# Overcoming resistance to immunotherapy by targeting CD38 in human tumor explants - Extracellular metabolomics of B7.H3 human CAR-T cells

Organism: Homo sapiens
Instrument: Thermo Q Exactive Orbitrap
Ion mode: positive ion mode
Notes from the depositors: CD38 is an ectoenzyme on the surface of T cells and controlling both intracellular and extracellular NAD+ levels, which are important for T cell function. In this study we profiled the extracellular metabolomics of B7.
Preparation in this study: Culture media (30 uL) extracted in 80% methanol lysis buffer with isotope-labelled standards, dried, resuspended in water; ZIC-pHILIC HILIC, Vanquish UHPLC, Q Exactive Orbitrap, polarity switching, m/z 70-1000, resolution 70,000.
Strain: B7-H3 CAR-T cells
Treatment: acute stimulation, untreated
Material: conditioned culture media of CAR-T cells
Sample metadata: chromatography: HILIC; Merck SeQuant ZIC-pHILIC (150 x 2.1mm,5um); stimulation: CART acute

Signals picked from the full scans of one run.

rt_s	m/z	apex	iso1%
509	130.098	5.3e5	-
509	321.093	4.5e5	-
509	278.134	4.3e5	-
509	196.061	3.9e5	-
509	227.066	3.5e5	-
509	186.160	3.4e5	-
510	259.140	3.2e6	12
510	160.061	1.9e6	-
510	260.070	1.8e6	15
510	296.097	6.5e5	-
510	112.087	6.4e5	-
510	327.109	6.2e5	-
510	402.079	6.0e5	-
510	252.108	4.2e5	-
510	379.102	3.9e5	-
510	200.103	3.6e5	-
510	177.088	3.6e5	-
511	222.097	1.6e6	-
511	127.050	1.2e6	-
511	349.091	1.1e6	-
511	199.071	1.0e6	-
511	194.085	1.0e6	23
511	303.119	8.3e5	-
511	203.103	5.9e5	-
511	211.019	5.1e5	-
511	333.060	5.1e5	-
511	278.087	4.4e5	-
511	348.094	4.1e5	-
511	303.049	4.1e5	-
511	209.004	3.8e5	-
511	248.137	3.4e5	-
513	381.086	3.5e6	21
513	114.091	3.3e6	-
513	189.087	2.7e6	-
513	262.128	2.5e6	-
513	275.087	2.2e6	12
513	250.092	2.2e6	-
513	143.045	2.1e6	-
513	336.068	2.1e6	14
513	129.066	1.8e6	-
513	172.061	1.6e6	-
513	201.087	1.6e6	-
513	405.190	1.6e6	17
513	298.094	1.5e6	-
513	344.135	1.3e6	-
513	287.135	1.2e6	-
513	88.076	1.1e6	-
513	326.089	9.9e5	-
513	207.098	9.5e5	-
513	333.093	8.3e5	-
513	142.050	7.2e5	-
513	261.054	6.5e5	-
513	220.082	6.4e5	-
513	261.156	5.2e5	-
513	228.098	5.0e5	-
513	260.124	4.9e5	-
513	249.054	4.4e5	-
513	181.061	4.0e5	-
513	331.044	3.9e5	-
513	183.077	3.9e5	-
513	102.091	3.8e5	-
513	112.039	3.8e5	-
513	164.092	3.7e5	-
513	150.066	3.6e5	-
513	218.102	3.3e5	-
513	128.034	3.3e5	-
514	241.130	3.1e6	10
514	239.139	3.1e6	17
514	147.077	1.7e6	-
514	393.118	1.5e6	-
514	325.052	1.1e6	-
514	377.086	1.0e6	-
514	109.076	1.0e6	-
514	208.082	9.3e5	-
514	233.063	9.2e5	-
514	417.148	9.0e5	-
514	166.071	7.8e5	-
514	191.066	7.6e5	-
514	216.087	6.4e5	-
514	190.071	6.3e5	-
514	354.084	6.0e5	-
514	257.077	5.1e5	-
514	305.098	4.7e5	-
514	280.102	3.9e5	-
514	332.075	3.9e5	-
514	322.077	3.5e5	-
514	142.123	3.4e5	-
514	127.087	3.4e5	-
515	246.097	3.5e6	11
515	347.075	2.9e6	-
515	363.050	9.9e5	-
515	166.090	9.4e5	-
515	346.079	7.6e5	-
515	375.070	7.0e5	-
515	248.076	6.3e5	-
515	382.151	5.5e5	-
515	218.066	4.9e5	-
515	293.098	3.8e5	-
515	258.061	3.4e5	-
515	213.094	3.3e5	-
516	341.124	1.9e6	-
516	372.131	1.2e6	-
516	388.162	9.7e5	-
516	306.030	8.6e5	-
516	183.087	8.3e5	-
516	495.078	8.1e5	-
516	186.076	7.8e5	-
516	258.045	6.0e5	-
516	323.000	5.5e5	-
516	432.131	4.5e5	-
516	371.134	4.0e5	-
516	262.092	3.6e5	-
517	307.026	3.2e6	-
517	370.115	2.3e6	-
517	286.140	1.4e6	-
517	307.066	1.3e6	-
517	392.105	8.9e5	-
517	164.055	5.5e5	-
517	470.168	5.5e5	-
517	289.055	4.8e5	-
517	494.080	4.5e5	-
517	406.079	3.8e5	-
517	341.059	3.3e5	-
518	301.075	2.6e6	-
518	490.121	1.6e6	14
518	246.061	9.5e5	-
518	215.066	7.9e5	-
518	202.072	6.9e5	-
518	248.113	5.8e5	-
518	369.119	5.5e5	-
518	574.196	5.1e5	-
518	227.055	3.9e5	-
518	380.048	3.5e5	-
519	368.136	8.5e5	-
519	489.124	6.6e5	-
519	333.099	6.2e5	-
519	346.124	6.1e5	-
519	238.092	5.8e5	-
519	147.040	4.4e5	-
519	412.143	3.5e5	-
521	173.056	8.9e5	-
521	299.135	8.9e5	-
521	315.088	6.1e5	-
521	97.029	5.6e5	-
522	351.158	1.7e6	18
522	191.103	1.3e6	-
522	263.087	1.2e6	-
522	192.050	6.0e5	-
522	124.039	3.8e5	-
523	104.103	2.7e6	-
523	192.102	9.7e5	-
523	242.284	5.8e5	-
523	273.108	4.1e5	-
523	328.114	3.3e5	-
524	200.165	1.2e6	-
525	109.028	3.3e5	-
526	120.081	1.9e6	-
526	144.102	1.9e6	-
526	178.086	1.7e6	12
526	143.034	5.0e5	-
526	385.136	4.5e5	-
526	176.074	3.2e5	-
528	448.051	3.0e6	-
528	219.134	2.3e6	-
528	707.076	2.1e6	-
528	285.047	2.0e6	-
528	150.058	2.0e6	-
528	291.160	1.8e6	-
528	137.046	1.5e6	-
528	712.068	1.4e6	-
528	658.067	1.2e6	-
528	256.093	9.3e5	-
528	710.071	8.0e5	-
528	160.043	7.7e5	-
528	234.149	5.2e5	-
528	452.045	4.9e5	-
528	555.056	4.4e5	-
528	103.991	4.1e5	-
529	104.136	2.3e6	-
529	503.051	2.3e6	-
529	287.044	1.4e6	-
529	104.114	1.4e6	-
529	104.095	1.2e6	-
529	395.048	1.1e6	-
529	553.060	7.6e5	-
529	208.097	6.9e5	-
529	78.785	3.3e5	-
530	332.095	2.2e6	-
530	318.130	2.1e6	-
530	292.103	1.3e6	-
530	607.060	1.2e6	-
530	243.184	9.8e5	-
530	154.061	6.3e5	-
530	234.077	6.2e5	-
530	216.098	6.0e5	-
530	113.035	5.5e5	-
530	79.007	5.4e5	-
530	307.111	5.2e5	-
531	282.064	2.5e6	-
531	336.053	2.2e6	-
531	391.053	2.1e6	-
531	84.044	2.0e6	-
531	342.044	1.9e6	-
531	177.044	1.9e6	-
531	393.050	1.8e6	-
531	605.064	1.8e6	-
531	187.069	1.6e6	-
531	495.063	1.6e6	-
531	450.048	1.6e6	-
531	721.055	1.4e6	-
531	552.061	1.1e6	-
531	389.056	1.1e6	-
531	304.046	1.0e6	-
531	488.178	9.9e5	-
531	550.064	9.6e5	-
531	383.116	8.6e5	-
531	79.228	6.9e5	-
531	79.229	6.7e5	-
531	142.087	6.4e5	-
531	79.451	6.4e5	-
531	367.066	6.2e5	-
531	551.062	6.1e5	-
531	447.052	5.5e5	-
532	310.113	3.5e6	-
532	442.060	2.8e6	-
532	112.087	2.5e6	-
532	283.050	1.8e6	-
532	179.041	1.5e6	-
532	95.060	1.3e6	-
532	171.077	1.0e6	-
532	117.076	6.8e5	-
532	91.736	5.8e5	-
532	181.038	5.6e5	-
532	79.450	5.6e5	-
532	258.156	5.4e5	-
533	93.045	2.2e6	-
533	156.087	1.6e6	-
533	82.053	1.3e6	-
533	121.063	1.1e6	-
533	200.041	9.6e5	-
533	173.092	7.8e5	-
533	194.033	7.5e5	-
534	111.068	2.3e6	-
534	107.066	1.5e6	-
534	194.081	1.3e6	-
534	125.000	1.3e6	-
534	156.027	1.2e6	-
534	445.163	1.1e6	-
534	660.063	1.0e6	-
534	215.066	1.0e6	-
534	505.048	9.6e5	-
534	139.050	8.8e5	-
534	218.046	7.0e5	-
534	259.140	6.7e5	-
534	87.079	6.3e5	-
534	117.082	5.4e5	-
534	161.092	4.9e5	-
534	80.050	4.9e5	-
534	236.998	4.3e5	-
536	140.082	3.3e6	-
536	184.074	2.4e6	-
536	220.118	1.3e6	-
536	263.146	1.2e6	-
536	78.067	1.1e6	-
536	115.050	1.1e6	-
536	184.097	1.1e6	-
536	204.098	1.1e6	-
536	259.107	9.9e5	-
536	266.109	9.8e5	-
536	131.053	7.3e5	-
537	196.064	3.1e6	-
537	163.098	1.8e6	-
537	308.115	6.8e5	-
537	149.071	6.4e5	-
537	87.056	6.0e5	-
537	72.056	4.5e5	-
538	132.083	3.1e6	-
538	132.118	1.9e6	-
538	132.027	1.7e6	-
538	138.066	1.1e6	-
538	179.037	1.1e6	-
538	181.097	7.9e5	-
538	381.087	6.5e5	-
539	202.108	3.0e6	-
539	196.097	3.0e6	-
539	320.114	2.2e6	-
539	336.088	1.5e6	-
539	280.092	1.3e6	-
539	499.182	1.2e6	-
539	168.066	6.8e5	-
539	232.118	4.9e5	-
539	115.070	4.8e5	-
539	194.118	4.7e5	-
540	500.178	2.9e6	26
540	126.055	1.8e6	-
540	132.108	1.8e6	-
540	318.080	7.7e5	-
540	218.102	5.1e5	-
540	220.108	4.8e5	-
541	230.096	9.1e5	-
541	319.118	6.8e5	-
541	314.056	6.8e5	-
541	488.178	6.7e5	-
541	131.082	5.6e5	-
541	208.061	4.0e5	-
541	202.180	4.0e5	-
541	203.103	3.5e5	-
541	74.023	3.5e5	-
542	296.098	2.5e6	-
542	372.131	2.4e6	-
542	91.058	2.2e6	-
542	237.108	1.3e6	-
542	168.113	1.1e6	-
542	345.056	9.6e5	-
542	251.111	9.4e5	-
542	188.092	8.9e5	-
542	369.088	6.2e5	-
542	216.087	5.9e5	-
542	211.119	4.9e5	-
542	274.112	4.4e5	-
542	124.039	3.9e5	-
542	172.060	3.9e5	-
542	92.059	3.7e5	-
544	301.150	7.8e5	-
544	235.079	6.7e5	-
544	263.074	5.6e5	-
544	238.119	4.8e5	-
544	320.043	4.5e5	-
544	202.082	4.2e5	-
545	377.086	2.8e6	15
545	174.076	1.7e6	-
545	184.108	1.5e6	-
545	150.058	1.0e6	-
545	458.167	1.0e6	-
545	172.097	7.9e5	-
545	230.127	7.3e5	-
545	335.034	6.8e5	-
545	335.013	6.4e5	-
545	215.103	6.1e5	-
545	212.103	4.1e5	-
545	565.135	3.6e5	-
546	195.106	3.5e6	-
546	273.108	2.8e6	-
546	759.215	2.4e6	30
546	85.028	2.0e6	-
546	406.080	1.7e6	-
546	163.060	1.4e6	-
546	284.080	1.4e6	-
546	148.043	1.3e6	-
546	188.067	1.2e6	-
546	758.218	1.1e6	-
546	166.098	9.5e5	-
546	275.087	8.4e5	-
546	371.134	7.4e5	-
546	571.165	7.2e5	-
546	430.109	7.2e5	-
546	166.090	6.6e5	-
546	383.116	6.6e5	-
546	225.087	6.2e5	-
546	221.063	6.0e5	-
546	409.112	5.4e5	-
546	555.223	5.4e5	-
546	382.151	5.3e5	-
546	282.118	5.2e5	-
546	367.038	4.6e5	-
546	70.065	4.5e5	-
546	278.124	4.2e5	-
546	241.129	3.6e5	-
546	166.054	3.4e5	-
547	234.077	2.4e6	-
547	114.091	2.1e6	-
547	145.050	2.1e6	-
547	244.079	1.7e6	-
547	131.053	1.7e6	-
547	186.076	8.1e5	-
547	578.154	7.0e5	-
547	166.071	6.9e5	-
547	133.105	6.7e5	-
547	315.048	6.0e5	-
547	173.056	5.9e5	-
547	482.135	5.4e5	-
547	469.079	5.2e5	-
547	217.082	4.4e5	-
547	119.045	4.2e5	-
547	268.103	4.2e5	-
547	109.029	4.1e5	-
547	122.085	4.0e5	-
547	950.820	3.7e5	-
547	143.082	3.7e5	-
547	251.052	3.7e5	-
548	302.071	2.4e6	-
548	306.030	1.5e6	-
548	208.082	1.0e6	-
548	367.150	9.7e5	-
548	155.045	8.5e5	-
548	675.139	5.8e5	-
548	250.051	5.0e5	-
548	449.061	4.9e5	-
548	234.097	4.7e5	-
548	247.129	4.6e5	-
